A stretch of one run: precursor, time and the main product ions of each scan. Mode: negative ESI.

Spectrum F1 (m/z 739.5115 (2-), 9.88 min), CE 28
117.2772 , 5 / 139.1818 , 5 / 152.9956 , 17 / 217.2071 , 10 / 255.2323 , 17 / 279.2335 , 100 / 280.2360 , 16 / 281.2498 , 46 / 300.9447 , 5 / 303.2325 , 11 / 304.2357 , 10 / 307.2639 , 12 / 309.2789 , 19 / 311.2974 , 9 / 415.2257 , 8 / 552.3719 , 6 / 714.4985 , 5 / 739.5085 , 71 / 816.8158 , 6

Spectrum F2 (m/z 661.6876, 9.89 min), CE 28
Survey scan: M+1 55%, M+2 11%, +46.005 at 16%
86.9064 , 2 / 126.0006 , 2 / 176.0633 , 2 / 215.7925 , 5 / 300.9663 , 4 / 585.4504 , 3 / 661.6877 , 100

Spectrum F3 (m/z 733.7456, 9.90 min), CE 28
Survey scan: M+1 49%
59.0142 , 28 / 84.9383 , 8 / 133.1631 , 9 / 140.9778 , 9 / 217.2187 , 17 / 224.8307 , 10 / 268.0663 , 8 / 687.7310 , 9 / 688.8388 , 8 / 733.7429 , 100

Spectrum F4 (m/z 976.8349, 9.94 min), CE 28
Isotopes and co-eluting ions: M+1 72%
147.8922 , 5 / 160.1665 , 4 / 216.8568 , 8 / 217.7690 , 4 / 283.2434 , 11 / 327.2339 , 100 / 328.2359 , 6 / 345.2818 , 4 / 612.6693 , 4 / 694.9951 , 4 / 718.7025 , 4

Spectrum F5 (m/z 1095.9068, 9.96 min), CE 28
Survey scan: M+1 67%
78.9587 , 49 / 107.9827 , 2 / 115.0988 , 4 / 168.0434 , 44 / 217.2105 , 2 / 224.8330 , 2 / 255.2337 , 28 / 281.2493 , 28 / 283.2638 , 14 / 293.3680 , 2 / 300.9737 , 3 / 751.6110 , 14 / 753.6302 , 21 / 754.6219 , 3 / 779.6434 , 29 / 780.6461 , 6 / 1028.6581 , 2 / 1035.6359 , 4 / 1035.8859 , 100 / 1036.8826 , 17 / 1095.8986 , 14

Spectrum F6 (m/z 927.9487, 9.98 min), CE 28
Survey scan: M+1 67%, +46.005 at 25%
83.9678 , 2 / 103.1062 , 3 / 255.2337 , 4 / 300.9631 , 8 / 321.2923 , 3 / 359.9903 , 2 / 476.6959 , 3 / 885.7954 , 2 / 925.3428 , 2 / 927.9500 , 100

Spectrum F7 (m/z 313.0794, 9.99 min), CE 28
59.0144 , 4 / 74.9903 , 10 / 75.0084 , 14 / 91.0224 , 100 / 93.0014 , 7 / 160.9534 , 4 / 169.1174 , 4 / 179.0184 , 3 / 181.2249 , 4 / 217.2146 , 7 / 255.1973 , 8 / 255.2322 , 4 / 284.2657 , 4

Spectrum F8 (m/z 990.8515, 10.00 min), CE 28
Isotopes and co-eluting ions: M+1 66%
283.2425 , 12 / 300.9748 , 22 / 318.8056 , 5 / 327.2336 , 100 / 328.2356 , 6 / 619.0272 , 5

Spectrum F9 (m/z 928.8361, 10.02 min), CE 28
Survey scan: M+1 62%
174.0935 , 5 / 253.2182 , 17 / 255.2331 , 49 / 279.2335 , 100 / 281.2487 , 41 / 300.9673 , 27 / 835.2921 , 7 / 916.6942 , 5

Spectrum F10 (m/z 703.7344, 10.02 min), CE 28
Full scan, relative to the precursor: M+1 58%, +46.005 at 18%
300.9572 , 4 / 399.0555 , 2 / 624.0615 , 3 / 703.7356 , 100

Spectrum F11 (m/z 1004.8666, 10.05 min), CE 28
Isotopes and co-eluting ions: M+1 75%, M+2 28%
87.9574 , 5 / 127.9101 , 5 / 214.9562 , 6 / 214.9765 , 9 / 283.2427 , 10 / 298.7758 , 5 / 300.9594 , 6 / 320.0589 , 5 / 327.2336 , 100 / 328.2361 , 9 / 500.4800 , 5

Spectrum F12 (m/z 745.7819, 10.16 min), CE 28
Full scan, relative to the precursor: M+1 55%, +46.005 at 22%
59.9394 , 3 / 132.8631 , 3 / 158.1376 , 3 / 212.0614 , 3 / 281.2487 , 3 / 282.2535 , 4 / 300.9547 , 8 / 606.7931 , 4 / 745.7823 , 100

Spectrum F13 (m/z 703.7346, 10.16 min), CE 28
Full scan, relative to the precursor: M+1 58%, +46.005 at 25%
95.8767 , 4 / 190.1521 , 4 / 280.3137 , 4 / 300.9782 , 13 / 703.7357 , 100

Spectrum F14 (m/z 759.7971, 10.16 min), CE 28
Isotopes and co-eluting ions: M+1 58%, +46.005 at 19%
96.9407 , 5 / 150.1670 , 5 / 167.1886 , 6 / 217.2152 , 9 / 759.7988 , 100

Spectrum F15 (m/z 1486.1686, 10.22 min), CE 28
120.9696 , 9 / 122.9854 , 9 / 136.9998 , 7 / 138.9805 , 9 / 164.9957 , 7 / 167.0476 , 7 / 216.1550 , 9 / 216.1762 , 7 / 234.1015 , 13 / 235.1098 , 9 / 240.9861 , 8 / 241.0119 , 94 / 242.0145 , 9 / 275.1052 , 10 / 276.1128 , 17 / 327.0886 , 7 / 1324.1310 , 14 / 1325.1187 , 100 / 1366.1337 , 9 / 1367.1292 , 93 / 1368.1403 , 8 / 1469.1730 , 27

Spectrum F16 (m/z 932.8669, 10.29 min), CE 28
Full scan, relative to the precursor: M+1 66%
85.1042 , 4 / 87.9869 , 4 / 255.2333 , 100 / 283.2650 , 76 / 300.9467 , 13 / 932.8613 , 5

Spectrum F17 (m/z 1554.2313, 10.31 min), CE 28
120.9701 , 10 / 122.9857 , 11 / 137.0009 , 9 / 138.9806 , 9 / 172.8016 , 14 / 172.8195 , 8 / 207.0421 , 7 / 234.1029 , 13 / 241.0122 , 87 / 242.0162 , 8 / 275.1059 , 7 / 276.1126 , 17 / 327.0846 , 10 / 396.1552 , 14 / 1392.1577 , 14 / 1393.1777 , 100 / 1394.1847 , 11 / 1434.1835 , 11 / 1435.1935 , 84 / 1436.1984 , 8 / 1537.2163 , 32 / 1554.2515 , 51

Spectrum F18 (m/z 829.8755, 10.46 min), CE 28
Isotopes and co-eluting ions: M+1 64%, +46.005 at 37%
78.9587 , 8 / 168.0433 , 3 / 217.2105 , 4 / 217.2301 , 3 / 255.2336 , 5 / 279.2335 , 81 / 280.2358 , 7 / 281.2497 , 11 / 283.2647 , 30 / 289.2979 , 3 / 305.2498 , 4 / 306.2511 , 5 / 307.2678 , 3 / 351.7810 , 3 / 769.5655 , 12 / 770.5716 , 43 / 829.8760 , 100

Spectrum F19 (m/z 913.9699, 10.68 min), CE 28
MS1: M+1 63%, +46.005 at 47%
168.0732 , 3 / 217.2305 , 5 / 290.8688 , 3 / 300.9604 , 3 / 805.5190 , 3 / 913.9697 , 100

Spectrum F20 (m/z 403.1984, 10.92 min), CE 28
56.9399 , 27 / 57.0349 , 44 / 87.0089 , 48 / 97.0661 , 32 / 112.9860 , 100 / 143.0710 , 28 / 202.2509 , 27 / 217.2381 , 27 / 300.9615 , 43 / 403.1996 , 51

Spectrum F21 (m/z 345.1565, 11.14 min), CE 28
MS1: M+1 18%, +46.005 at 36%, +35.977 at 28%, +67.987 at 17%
57.0047 , 14 / 57.0347 , 23 / 59.0139 , 18 / 59.0352 , 13 / 68.9948 , 25 / 87.0088 , 36 / 106.9179 , 16 / 112.9861 , 42 / 163.0176 , 15 / 222.8136 , 16 / 231.0900 , 20 / 243.9194 , 15 / 280.9816 , 18 / 299.1524 , 21 / 345.1557 , 100

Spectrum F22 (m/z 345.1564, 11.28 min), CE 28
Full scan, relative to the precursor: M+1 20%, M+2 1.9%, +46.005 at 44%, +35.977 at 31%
57.0348 , 29 / 59.0141 , 27 / 77.1006 , 15 / 87.0088 , 51 / 112.9862 , 53 / 113.8773 , 20 / 116.8929 , 14 / 299.1508 , 22 / 345.1557 , 100

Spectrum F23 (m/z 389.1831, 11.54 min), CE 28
59.0144 , 47 / 68.9949 , 45 / 87.0089 , 88 / 99.0458 , 36 / 112.9860 , 100 / 186.0632 , 35 / 300.9754 , 37 / 389.1790 , 54

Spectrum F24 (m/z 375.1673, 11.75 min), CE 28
57.0350 , 37 / 87.0089 , 100 / 97.0306 , 32 / 99.0455 , 53 / 112.9867 , 37 / 113.0614 , 28 / 120.9008 , 28 / 143.0719 , 45 / 300.9679 , 34 / 329.1606 , 54 / 375.1659 , 39

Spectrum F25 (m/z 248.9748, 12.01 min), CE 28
96.9604 , 18 / 112.9861 , 40 / 148.9914 , 5 / 151.0073 , 100 / 152.9780 , 6 / 154.9740 , 23 / 169.2074 , 5 / 230.9641 , 5 / 248.9747 , 62

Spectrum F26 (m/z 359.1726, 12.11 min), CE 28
56.0497 , 26 / 57.0348 , 59 / 59.0142 , 65 / 71.0493 , 26 / 77.9718 , 31 / 87.0085 , 80 / 99.0454 , 29 / 112.9858 , 63 / 113.0612 , 38 / 134.1451 , 30 / 143.0720 , 27 / 214.9988 , 90 / 300.9693 , 58 / 313.1670 , 76 / 348.3546 , 30 / 359.1705 , 100

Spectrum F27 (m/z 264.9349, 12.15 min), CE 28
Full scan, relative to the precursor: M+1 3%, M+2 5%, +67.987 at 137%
96.9602 , 5 / 112.9860 , 100 / 177.1275 , 3 / 207.0869 , 5

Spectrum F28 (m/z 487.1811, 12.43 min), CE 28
68.9948 , 36 / 87.0087 , 13 / 112.9861 , 100 / 116.8580 , 8 / 234.0250 , 8

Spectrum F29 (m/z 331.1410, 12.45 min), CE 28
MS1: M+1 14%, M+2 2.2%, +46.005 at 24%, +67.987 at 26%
57.0346 , 30 / 59.0140 , 49 / 68.9949 , 29 / 87.0088 , 71 / 99.0454 , 51 / 112.9859 , 85 / 120.9143 , 27 / 143.0721 , 27 / 160.1466 , 29 / 258.7758 , 28 / 267.1231 , 28 / 300.9730 , 100 / 307.0724 , 30 / 331.1392 , 78

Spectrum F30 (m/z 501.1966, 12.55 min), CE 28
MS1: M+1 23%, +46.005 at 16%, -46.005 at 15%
61.9880 , 6 / 68.9950 , 40 / 77.1124 , 6 / 87.0088 , 6 / 112.9860 , 100 / 191.0780 , 6 / 215.8198 , 6 / 215.8414 , 11 / 300.9698 , 6

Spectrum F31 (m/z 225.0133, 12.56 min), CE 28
52.9549 , 2 / 68.9949 , 31 / 71.0497 , 3 / 112.9860 , 100 / 137.0975 , 4 / 181.1240 , 3 / 188.9249 , 3 / 217.2402 , 5 / 217.2617 , 2

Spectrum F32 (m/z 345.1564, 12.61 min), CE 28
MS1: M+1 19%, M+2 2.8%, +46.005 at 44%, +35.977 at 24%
68.9946 , 24 / 87.0086 , 39 / 97.0664 , 18 / 112.9858 , 33 / 143.0710 , 20 / 217.2506 , 16 / 300.9706 , 23 / 345.1549 , 100

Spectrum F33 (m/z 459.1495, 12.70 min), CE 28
68.9947 , 39 / 74.0707 , 6 / 87.0091 , 6 / 89.0990 , 7 / 100.9339 , 6 / 112.9860 , 100 / 212.9534 , 36 / 300.9643 , 23

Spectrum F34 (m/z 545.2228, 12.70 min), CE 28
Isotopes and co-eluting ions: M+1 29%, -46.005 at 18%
68.9948 , 38 / 85.1126 , 6 / 112.9860 , 100 / 160.9757 , 7 / 164.8679 , 6 / 217.2462 , 12 / 217.2686 , 9

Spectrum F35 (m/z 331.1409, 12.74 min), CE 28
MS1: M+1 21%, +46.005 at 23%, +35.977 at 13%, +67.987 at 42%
59.0141 , 52 / 68.9947 , 48 / 87.0087 , 51 / 112.9856 , 100 / 127.8504 , 26 / 300.9595 , 40 / 331.1375 , 71

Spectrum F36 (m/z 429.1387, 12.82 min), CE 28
68.9949 , 37 / 87.0089 , 11 / 110.9060 , 7 / 112.9860 , 100 / 215.8740 , 16 / 215.8941 , 8

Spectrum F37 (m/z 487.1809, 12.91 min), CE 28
68.9950 , 32 / 83.9711 , 7 / 100.9331 , 7 / 105.0588 , 6 / 112.9859 , 100 / 300.9828 , 18 / 336.1401 , 6 / 362.8074 , 6

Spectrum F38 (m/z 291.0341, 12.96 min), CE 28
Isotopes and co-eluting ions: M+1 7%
68.9950 , 28 / 112.9859 , 100 / 167.8804 , 5 / 168.9995 , 4 / 215.8608 , 5 / 215.8808 , 10 / 248.8115 , 5

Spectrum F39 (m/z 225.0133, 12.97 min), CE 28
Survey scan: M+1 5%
68.9949 , 28 / 87.0091 , 3 / 88.1245 , 2 / 112.9860 , 100 / 137.0979 , 3 / 163.1136 , 2 / 181.0873 , 3 / 207.1044 , 2 / 215.8274 , 4

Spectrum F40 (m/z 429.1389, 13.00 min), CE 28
68.9948 , 36 / 112.9859 , 100 / 153.0183 , 7 / 213.1655 , 13 / 213.1905 , 25 / 300.9717 , 23 / 329.7549 , 8 / 360.8339 , 8

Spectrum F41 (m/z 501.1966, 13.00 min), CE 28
61.9884 , 8 / 68.9949 , 41 / 112.9860 , 100 / 115.9213 , 7 / 152.0219 , 6 / 207.8006 , 5 / 213.9549 , 22 / 300.9543 , 11

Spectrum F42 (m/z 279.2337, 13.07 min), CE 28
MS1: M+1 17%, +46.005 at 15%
113.0807 , 2 / 279.2333 , 100

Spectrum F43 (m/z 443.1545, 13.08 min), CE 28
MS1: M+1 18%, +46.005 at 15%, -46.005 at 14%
68.9949 , 30 / 80.0657 , 8 / 100.9265 , 7 / 112.9859 , 100 / 224.1039 , 7 / 269.7429 , 7 / 300.9560 , 9 / 402.1461 , 7

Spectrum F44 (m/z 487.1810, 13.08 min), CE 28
61.9879 , 8 / 68.9949 , 29 / 100.9336 , 7 / 112.9859 , 100 / 214.2238 , 16 / 300.9744 , 13 / 432.8607 , 7

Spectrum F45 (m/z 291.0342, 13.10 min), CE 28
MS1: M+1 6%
68.9949 , 33 / 112.9859 , 100 / 178.7912 , 5 / 217.2460 , 6

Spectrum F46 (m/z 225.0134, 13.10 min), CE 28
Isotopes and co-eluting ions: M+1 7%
57.0350 , 2 / 68.9949 , 31 / 86.9068 , 2 / 112.9860 , 100 / 137.0978 , 3 / 179.0560 , 2 / 181.1239 , 3 / 201.0648 , 2 / 203.8682 , 2 / 215.8261 , 4

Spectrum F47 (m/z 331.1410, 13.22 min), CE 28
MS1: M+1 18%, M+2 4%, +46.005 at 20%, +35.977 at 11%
57.0347 , 54 / 59.0142 , 39 / 87.0091 , 71 / 112.9861 , 100 / 124.1164 , 38 / 217.2433 , 49 / 236.8399 , 40 / 300.9601 , 43 / 302.0214 , 39 / 331.1384 , 74

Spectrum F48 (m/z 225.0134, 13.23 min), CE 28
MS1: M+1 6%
68.9949 , 35 / 86.0100 , 2 / 112.9860 , 100 / 137.0975 , 5 / 163.1138 , 2 / 179.0556 , 2 / 181.0871 , 3 / 181.1236 , 3 / 198.8823 , 2 / 207.1023 , 3 / 214.2298 , 5 / 214.2510 , 2

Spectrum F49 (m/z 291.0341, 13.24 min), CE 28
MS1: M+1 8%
68.9949 , 31 / 87.0087 , 4 / 112.9860 , 100 / 217.2501 , 10

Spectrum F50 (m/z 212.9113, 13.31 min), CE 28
87.0088 , 2 / 112.9858 , 1 / 118.9245 , 18 / 125.0974 , 1 / 139.1132 , 1 / 151.1131 , 2 / 166.9944 , 1 / 168.9897 , 100 / 169.0869 , 4 / 169.1238 , 2 / 177.9036 , 1 / 212.9114 , 10

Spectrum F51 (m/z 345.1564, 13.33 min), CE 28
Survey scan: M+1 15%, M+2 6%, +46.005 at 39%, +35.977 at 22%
52.9333 , 22 / 59.0141 , 36 / 68.0533 , 31 / 68.9947 , 27 / 75.0143 , 21 / 87.0088 , 46 / 112.9861 , 51 / 217.2520 , 34 / 345.1568 , 100

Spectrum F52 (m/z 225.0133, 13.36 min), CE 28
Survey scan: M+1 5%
68.9949 , 30 / 84.9652 , 2 / 87.0087 , 2 / 103.1169 , 2 / 112.9860 , 100 / 119.8438 , 2 / 122.8645 , 2 / 137.0971 , 3 / 181.1237 , 3 / 181.1597 , 2 / 186.8257 , 2 / 207.1029 , 2

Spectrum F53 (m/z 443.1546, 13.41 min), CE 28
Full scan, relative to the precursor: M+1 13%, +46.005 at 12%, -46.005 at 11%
68.9948 , 36 / 112.9860 , 100 / 214.8053 , 29 / 398.3453 , 9

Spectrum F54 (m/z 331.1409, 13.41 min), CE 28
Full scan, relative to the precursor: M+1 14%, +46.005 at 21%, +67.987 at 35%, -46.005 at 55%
59.0140 , 65 / 87.0087 , 64 / 97.0659 , 30 / 99.0455 , 51 / 112.9859 , 100 / 300.9730 , 32 / 331.1365 , 72

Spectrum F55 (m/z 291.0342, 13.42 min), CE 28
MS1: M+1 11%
68.9949 , 32 / 112.9861 , 100 / 182.7822 , 6 / 217.2493 , 7 / 246.7301 , 5

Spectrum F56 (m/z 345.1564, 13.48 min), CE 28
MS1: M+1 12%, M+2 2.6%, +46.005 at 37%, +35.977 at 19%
59.0142 , 34 / 67.0912 , 22 / 87.0089 , 38 / 112.9857 , 70 / 118.9516 , 23 / 143.9909 , 21 / 217.2319 , 27 / 217.2525 , 35 / 291.3399 , 28 / 345.1563 , 100

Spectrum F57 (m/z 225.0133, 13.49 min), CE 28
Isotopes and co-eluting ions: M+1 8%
57.0349 , 2 / 68.9949 , 35 / 81.8696 , 2 / 87.0090 , 3 / 112.9860 , 100 / 137.0967 , 3 / 141.1737 , 2 / 179.0559 , 2 / 181.1233 , 2 / 207.1030 , 2 / 217.0850 , 2 / 217.2514 , 2

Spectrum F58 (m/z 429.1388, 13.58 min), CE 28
52.9917 , 8 / 68.9947 , 34 / 79.0951 , 9 / 112.9859 , 100 / 182.9541 , 9 / 271.7804 , 10 / 300.9550 , 12

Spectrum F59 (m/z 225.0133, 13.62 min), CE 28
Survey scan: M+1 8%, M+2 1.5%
52.9036 , 2 / 65.0485 , 2 / 68.9949 , 33 / 87.0087 , 3 / 109.0665 , 2 / 112.9860 , 100 / 122.0080 , 2 / 137.0974 , 3 / 168.0635 , 2 / 181.0881 , 2 / 181.1228 , 4

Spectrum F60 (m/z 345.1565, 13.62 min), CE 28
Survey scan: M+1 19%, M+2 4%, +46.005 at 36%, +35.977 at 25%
87.0085 , 54 / 112.9857 , 65 / 130.1651 , 23 / 143.0713 , 22 / 216.9476 , 25 / 217.2365 , 29 / 217.2567 , 32 / 280.9839 , 32 / 299.1867 , 35 / 328.9487 , 26 / 345.1563 , 100

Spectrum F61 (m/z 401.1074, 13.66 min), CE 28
68.9950 , 26 / 112.9861 , 100 / 217.2405 , 8 / 288.9817 , 7 / 300.9671 , 11 / 382.2638 , 7

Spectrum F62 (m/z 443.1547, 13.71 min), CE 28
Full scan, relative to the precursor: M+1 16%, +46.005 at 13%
55.0081 , 6 / 57.0349 , 7 / 68.9949 , 45 / 112.9861 , 100 / 217.2549 , 8

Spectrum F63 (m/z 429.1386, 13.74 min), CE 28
68.9946 , 30 / 87.0086 , 12 / 112.9860 , 100 / 147.1788 , 7 / 174.0919 , 7 / 214.2325 , 28

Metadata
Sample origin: Mus musculus
Mass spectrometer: Thermo Q Exactive HF hybrid Orbitrap
Sample: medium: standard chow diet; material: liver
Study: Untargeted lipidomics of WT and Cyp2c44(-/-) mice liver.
